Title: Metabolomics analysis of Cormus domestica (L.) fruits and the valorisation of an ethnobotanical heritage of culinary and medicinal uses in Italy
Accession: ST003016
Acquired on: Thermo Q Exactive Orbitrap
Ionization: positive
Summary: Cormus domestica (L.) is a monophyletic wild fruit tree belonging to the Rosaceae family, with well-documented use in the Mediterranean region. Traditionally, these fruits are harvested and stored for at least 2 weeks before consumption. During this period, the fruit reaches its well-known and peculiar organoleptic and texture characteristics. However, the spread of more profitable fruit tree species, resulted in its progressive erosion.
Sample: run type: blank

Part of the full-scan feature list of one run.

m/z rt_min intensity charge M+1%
209.9816 0.03 4.4e6 - -
181.0283 0.39 3.0e7 1 4
149.0022 0.39 2.0e7 1 3
167.0127 0.39 2.0e7 1 3
125.0386 0.39 7.1e6 - -
153.0334 0.39 6.4e6 - -
139.0178 0.39 6.0e6 - -
138.9907 0.39 5.0e6 - -
119.0187 0.40 3.5e7 1 2
133.0343 0.40 3.5e7 1 3
165.0241 0.40 1.4e7 1 13
151.0448 0.40 1.3e7 1 12
137.0292 0.40 1.2e7 1 17
147.0135 0.40 1.0e7 1 14
105.0031 0.40 1.0e7 1 13
179.0396 0.40 8.1e6 1 10
101.0081 0.40 6.3e6 1 9
142.0346 0.40 6.2e6 - -
165.0604 0.40 4.9e6 1 12
163.9871 0.40 4.8e6 - -
120.0195 0.40 4.6e6 - -
134.0351 0.40 4.2e6 - -
128.0189 0.40 3.5e6 1 14
134.9962 0.40 7.3e7 1 2
120.9806 0.40 5.6e7 1 1
162.9911 0.40 3.8e7 1 3
149.0118 0.40 3.3e7 1 4
148.9755 0.40 3.3e7 1 2
116.9857 0.40 2.8e7 1 2
166.9860 0.40 2.2e7 - -
181.0016 0.40 2.2e7 1 3
102.9700 0.40 2.2e7 - -
153.0067 0.40 1.9e7 1 3
138.9911 0.40 1.5e7 - -
150.9685 0.40 1.1e7 - -
143.9965 0.40 9.3e6 - -
172.9785 0.40 9.1e6 - -
195.0172 0.40 8.6e6 1 5
158.0121 0.40 7.9e6 - -
84.9594 0.40 6.7e6 - -
123.0135 0.40 5.7e6 1 12
174.9752 0.40 5.6e6 1 13
130.9648 0.40 5.4e6 - -
178.9633 0.40 5.4e6 - -
155.0290 0.40 5.1e6 - -
158.9630 0.40 5.1e6 - -
171.9914 0.40 4.7e6 - -
132.9979 0.40 4.6e6 1 13
132.9579 0.40 4.4e6 - -
194.9808 0.40 4.4e6 - -
149.9716 0.40 4.3e6 - -
200.9124 0.40 4.0e6 - -
125.9859 0.40 3.7e6 - -
208.9964 0.40 3.6e6 - -
175.9848 0.41 3.6e6 - -
90.9765 0.43 7.9e6 - -
115.0364 0.43 4.7e6 - -
104.1068 0.44 9.2e6 - -
118.0860 0.46 7.3e6 1 6
187.0077 0.48 5.9e6 1 4
102.1276 0.48 1.7e7 1 7
194.1173 0.49 7.0e6 - -
178.1223 0.49 5.9e6 - -
122.0962 0.50 6.2e7 1 9
107.0701 0.51 4.8e6 - -
129.0520 0.51 1.4e7 1 5
152.1278 0.51 3.3e6 - -
196.0026 0.52 1.3e7 1 4
164.9842 0.54 1.8e7 - -
173.0285 0.54 8.2e6 - -
173.9845 0.54 5.4e6 - -
134.9962 0.57 4.2e6 - -
184.9851 0.59 3.7e6 - -
181.9868 0.62 6.6e6 - -
167.9712 0.66 4.6e6 - -
136.9529 0.70 6.8e6 - -
164.9477 0.73 4.2e6 - -
120.9806 0.76 7.6e6 - -
153.9556 0.76 6.3e6 - -
181.9504 0.76 9.7e6 - -
135.9451 0.76 3.3e6 - -
257.2472 0.77 3.9e7 - -
163.9399 0.77 8.0e6 - -
148.9755 0.77 4.8e6 - -
161.9692 0.77 3.3e6 - -
285.2785 0.79 2.4e7 1 18
258.2504 0.79 6.6e6 1 8
172.9920 0.81 4.4e6 - -
177.9556 0.81 8.5e6 - -
173.1169 0.81 4.3e6 - -
195.9661 0.81 4.2e6 - -
151.0962 0.81 3.6e6 - -
149.9607 0.82 4.1e6 - -
191.9713 0.83 4.7e6 - -
187.0077 0.87 5.2e6 - -
150.9686 0.87 4.4e6 - -
102.1275 0.89 9.6e6 1 7
181.9869 0.89 7.3e6 - -
129.0520 0.96 1.3e7 1 4
107.0701 0.98 3.5e6 - -
74.0599 1.00 4.8e6 - -
101.0595 1.27 4.9e6 - -
127.0751 1.27 3.6e6 - -
174.1308 1.40 4.9e6 - -
163.0598 1.41 4.0e6 - -
127.0751 1.51 3.6e6 - -
127.0751 1.57 3.3e6 - -
228.1955 1.62 1.2e7 - -
195.1224 1.62 5.0e6 - -
291.1951 1.62 5.2e6 1 20
155.1064 1.66 4.3e6 1 10
157.1220 1.66 4.0e6 - -
127.0751 1.66 3.4e6 - -
127.0751 1.76 3.5e6 - -
122.0962 1.83 6.1e6 1 8
283.2629 2.17 1.3e7 1 20
255.2315 2.17 8.4e6 1 17
303.2527 2.17 4.0e6 1 12
179.0700 2.17 3.8e6 - -
117.0544 2.17 3.7e6 - -
99.0439 2.17 3.6e6 - -
127.0751 2.17 3.6e6 - -
239.1485 2.17 3.3e6 - -
172.9770 2.23 3.5e6 - -
271.2628 2.31 5.6e6 1 18
299.2942 2.31 4.8e6 1 19
127.0388 2.54 5.0e6 - -
163.9764 2.73 1.5e7 - -
122.0962 2.82 5.9e6 - -
271.2265 2.82 3.3e6 1 16
331.2839 2.83 1.9e7 1 20
283.2822 2.83 7.0e6 - -
280.2632 2.83 3.6e6 - -
282.2790 2.92 3.7e7 - -
299.2578 2.92 3.6e6 - -
115.0752 2.98 4.1e6 - -
227.1751 3.24 1.2e7 1 13
114.0912 3.49 4.9e6 - -
116.9857 3.63 8.9e6 - -
130.1589 3.80 3.2e7 - -
130.1589 3.89 3.1e7 - -
116.9857 4.10 9.6e6 - -
116.9857 4.17 1.0e7 - -
313.2733 4.17 5.0e6 - -
196.0026 4.29 9.2e6 - -
359.3152 4.32 1.4e7 - -
116.9857 4.35 1.0e7 - -
116.9857 4.40 1.0e7 - -
116.9857 4.46 1.1e7 - -
116.9857 4.53 1.1e7 - -
207.0989 4.58 3.6e6 - -
388.2537 4.59 3.6e6 1 17
209.1145 4.61 7.3e6 - -
116.9857 4.66 1.2e7 - -
432.2798 4.88 5.4e6 1 21
437.2352 4.88 3.7e6 1 19
116.9857 4.89 1.3e7 - -
465.1938 4.90 4.1e6 1 18
460.2382 4.90 3.4e6 1 21
116.9857 4.97 1.2e7 - -
241.0681 5.01 4.9e7 - -
264.1440 5.02 1.5e7 - -
242.0712 5.02 4.8e6 - -
159.0650 5.03 3.0e7 - -
236.1127 5.04 2.6e7 - -
116.9857 5.10 1.3e7 - -
476.3061 5.13 4.3e6 1 26
481.2614 5.13 3.4e6 1 22
490.2853 5.14 3.5e6 1 23
504.2645 5.15 4.1e6 1 25
116.9857 5.15 1.3e7 1 2
509.2200 5.15 4.5e6 1 24
173.9846 5.16 3.3e6 - -
136.0214 5.26 5.9e6 1 8
260.1854 5.29 4.2e6 1 13
116.9857 5.33 1.3e7 - -
520.3323 5.34 3.3e6 1 25
548.2907 5.36 3.5e6 1 23
553.2461 5.36 3.4e6 1 25
237.1094 5.40 4.7e6 - -
116.9858 5.40 1.3e7 - -
116.9857 5.51 1.3e7 - -
116.9857 5.61 1.4e7 - -
229.1407 5.62 8.6e6 1 11
195.0988 5.74 3.6e6 - -
109.1010 5.75 3.4e6 - -
246.2061 5.76 3.5e6 - -
107.0854 5.76 6.0e6 1 10
163.1326 5.76 5.5e6 - -
169.1221 5.77 1.0e7 1 12
116.9857 5.79 1.3e7 - -
273.1669 5.79 7.0e6 1 12
185.1144 5.80 1.2e7 - -
173.9846 5.80 3.5e6 - -
223.1302 5.83 1.9e7 - -
197.0780 5.84 3.9e6 - -
123.1166 5.85 1.7e7 - -
151.1115 5.85 5.9e6 - -
257.1355 5.87 4.1e6 - -
173.9846 5.90 3.5e6 - -
172.2057 5.94 6.9e6 - -
173.9847 6.01 3.6e6 - -
242.2839 6.04 6.3e6 1 18
173.9846 6.10 3.4e6 - -
116.9858 6.12 1.7e7 - -
173.9847 6.13 3.4e6 - -
211.0937 6.16 6.0e6 1 11
235.1301 6.16 3.8e6 1 12
258.2062 6.17 4.1e6 - -
280.2116 6.18 4.0e6 1 15
257.1356 6.19 7.5e6 1 12
191.1428 6.21 4.5e6 - -
159.1166 6.23 5.2e6 1 13
173.9846 6.26 3.4e6 - -
217.1196 6.27 3.5e6 - -
177.1271 6.28 6.1e6 1 13
116.9857 6.32 1.6e7 - -
235.0937 6.33 4.0e6 1 11
173.9846 6.34 3.5e6 - -
229.0856 6.38 4.3e6 - -
338.3413 6.39 8.1e6 1 22
116.9857 6.47 1.8e7 - -
173.9846 6.47 3.5e6 - -
173.9847 6.58 3.5e6 - -
173.9846 6.62 3.4e6 - -
299.1099 6.65 6.1e6 1 14
173.9846 6.65 3.3e6 - -
353.1449 6.67 3.5e6 1 29
211.0937 6.68 5.5e6 1 10
189.1119 6.69 3.5e6 - -
331.2087 6.74 4.2e6 1 17
173.9846 6.74 3.3e6 - -
207.1352 6.77 4.3e6 1 12
173.9847 6.78 3.5e6 - -
195.0988 6.79 3.6e6 1 10
367.1359 6.81 1.0e7 1 18
241.0290 6.85 7.0e6 1 12
219.0471 6.85 4.9e6 1 14
116.9857 6.86 1.8e7 - -
173.9846 6.89 3.3e6 - -
173.9846 6.91 3.6e6 - -
173.9846 6.95 3.4e6 - -
87.0439 7.00 2.9e7 - -
173.9847 7.02 3.9e6 - -
229.1292 7.02 3.4e6 - -
431.2610 7.02 5.3e6 - -
227.1251 7.03 4.8e8 1 11
205.1433 7.03 1.9e8 1 10
222.1699 7.03 7.7e7 1 10
250.2011 7.03 4.9e7 1 12
243.0990 7.03 6.7e6 1 13
280.2116 7.03 6.1e6 1 14
289.0956 7.03 5.4e6 1 14
74.0599 7.04 4.8e6 - -
87.0439 7.04 4.2e7 1 4
173.9846 7.05 3.3e6 - -
173.9846 7.08 3.6e6 - -
116.9857 7.09 2.0e7 - -
116.9857 7.16 1.9e7 - -
214.0893 7.16 9.4e6 1 10
236.0712 7.16 7.6e6 1 11
173.9846 7.17 3.9e6 - -
279.1566 7.19 5.9e6 1 15
244.2058 7.20 1.2e7 1 19
239.1639 7.20 3.8e6 - -
225.1095 7.21 2.5e7 1 10
217.1432 7.22 1.2e7 1 12
203.1275 7.22 9.0e6 1 11
187.1326 7.29 6.2e6 1 11
209.1145 7.29 6.6e6 1 11
241.1407 7.30 1.0e7 1 12
116.9857 7.31 2.0e7 - -
173.9846 7.34 3.4e6 - -
173.9847 7.39 3.5e6 - -
173.9846 7.41 3.7e6 - -
213.1459 7.43 7.8e7 1 10
225.1094 7.43 9.1e6 1 11
203.1275 7.43 6.3e6 1 12
191.1640 7.44 2.1e7 1 11
236.2217 7.44 7.2e6 1 12
173.9846 7.44 3.5e6 - -
192.1380 7.44 4.1e6 1 13
389.2504 7.46 4.1e6 - -
251.1250 7.47 4.9e6 1 12
255.1563 7.50 3.5e6 1 13
223.1301 7.53 4.3e6 1 12
241.1406 7.55 3.3e6 1 12
245.0783 7.57 2.4e7 1 13
223.0963 7.57 1.2e7 1 13
177.0544 7.57 1.1e7 1 11
149.0231 7.57 7.3e6 1 9
173.9846 7.60 3.6e6 - -
395.1671 7.64 4.8e6 1 21
158.1537 7.70 7.9e7 1 11
180.1356 7.72 2.9e7 1 10
223.1689 7.78 6.0e6 1 15
277.1407 7.83 3.3e6 1 16
278.0276 7.85 4.9e6 1 12
256.0456 7.85 4.6e6 1 10
244.1904 7.91 4.4e6 1 16
266.1724 7.91 3.6e6 1 14
116.9857 7.92 2.4e7 - -
249.1845 7.94 3.7e6 1 17
262.0327 7.96 7.6e6 1 10
240.0507 7.96 4.7e6 1 9
173.9846 7.97 3.5e6 - -
282.2037 7.98 1.9e7 1 14
250.1774 7.98 1.4e7 1 13
165.1271 7.98 4.7e6 1 13
228.1956 7.98 1.8e7 1 14
279.0930 7.98 1.1e7 1 18
301.0749 7.98 5.0e6 1 19
248.1042 8.04 7.1e6 1 16
226.1223 8.04 6.7e6 - -
172.1693 8.05 3.2e7 1 10
194.1512 8.05 8.3e6 1 10
183.9756 8.06 4.2e6 - -
223.1690 8.08 3.4e6 1 14
239.1251 8.08 1.9e7 1 11
217.1431 8.08 9.0e6 1 12
247.1665 8.09 4.1e6 1 15
261.1458 8.10 5.1e6 1 17
245.1508 8.10 4.7e6 1 15
116.9857 8.14 2.7e7 - -
291.1563 8.14 4.7e6 1 17
269.1744 8.14 4.5e6 1 15
308.1852 8.18 5.0e6 1 18
330.1671 8.18 3.6e6 1 19
275.1614 8.19 5.9e6 1 16
253.1795 8.19 4.7e6 1 17
271.1877 8.21 1.9e7 1 13
249.2057 8.21 4.7e6 1 14
327.0077 8.23 3.6e6 1 11
348.9896 8.24 4.1e6 1 9
255.1564 8.25 1.7e7 1 13
317.1356 8.26 8.7e6 1 16
237.1457 8.26 4.9e6 1 12
116.9857 8.27 2.7e7 - -
172.1693 8.28 5.9e6 1 11
259.0938 8.30 4.6e6 1 12
253.1795 8.32 7.3e6 1 16
249.1821 8.32 5.0e6 1 14
275.1614 8.32 1.1e7 1 16
299.1826 8.37 6.0e6 1 15
227.2003 8.40 2.4e7 1 14
255.1563 8.40 9.6e6 1 12
244.2268 8.40 5.4e6 1 17
249.1823 8.40 4.0e7 1 15
116.9857 8.46 2.9e7 - -
249.1458 8.46 1.8e7 1 13
227.1638 8.46 7.1e6 1 14
249.1094 8.47 3.5e6 1 13
317.1720 8.49 5.6e6 1 15
253.1408 8.50 2.1e7 1 12
143.1065 8.50 9.9e6 1 9
306.2634 8.55 3.8e6 1 16
245.1146 8.56 2.1e7 1 14
105.0333 8.56 6.9e6 1 7
167.0701 8.56 4.7e6 1 11
341.1566 8.60 8.4e6 1 18
275.1613 8.62 3.8e6 1 17
253.1407 8.64 3.0e7 1 13
231.1587 8.64 1.4e7 1 12
248.1852 8.64 3.6e6 - -
129.1271 8.65 6.4e6 1 10
239.1615 8.66 8.6e7 1 13
111.1166 8.67 6.7e6 1 9
217.1795 8.67 3.9e6 1 13
199.1689 8.68 1.2e7 1 11
116.9857 8.70 3.0e7 - -
251.1613 8.70 4.7e6 1 15
274.2737 8.71 4.9e6 1 20
116.9857 8.74 3.3e7 - -
214.2526 8.77 3.5e7 1 14
200.2370 8.85 3.4e7 1 14
296.2193 8.87 4.5e6 1 18
186.1849 8.88 3.4e6 1 12
230.2475 8.90 1.1e7 1 15
249.1821 8.95 7.8e6 1 14
116.9857 8.96 3.3e7 - -
299.1613 8.96 8.7e6 1 19
354.2846 8.99 2.3e7 1 18
359.2400 9.00 3.4e7 1 18
116.9857 9.02 3.4e7 - -
259.1665 9.02 4.6e6 1 17
249.1821 9.04 9.0e6 1 16
267.1564 9.10 1.5e7 1 13
245.1744 9.10 6.3e6 1 15
325.1981 9.10 3.3e6 1 19
304.2997 9.11 2.8e7 1 23
265.1770 9.14 5.2e6 1 13
116.9857 9.15 3.6e7 - -
235.1690 9.15 4.8e6 1 17
365.1354 9.17 4.2e6 1 21
299.1614 9.18 9.6e6 1 17
277.1795 9.18 5.5e6 1 18
271.1664 9.18 3.5e6 1 17
337.1980 9.21 3.6e6 1 16
365.2770 9.24 1.2e7 1 21
343.2951 9.24 1.2e7 1 19
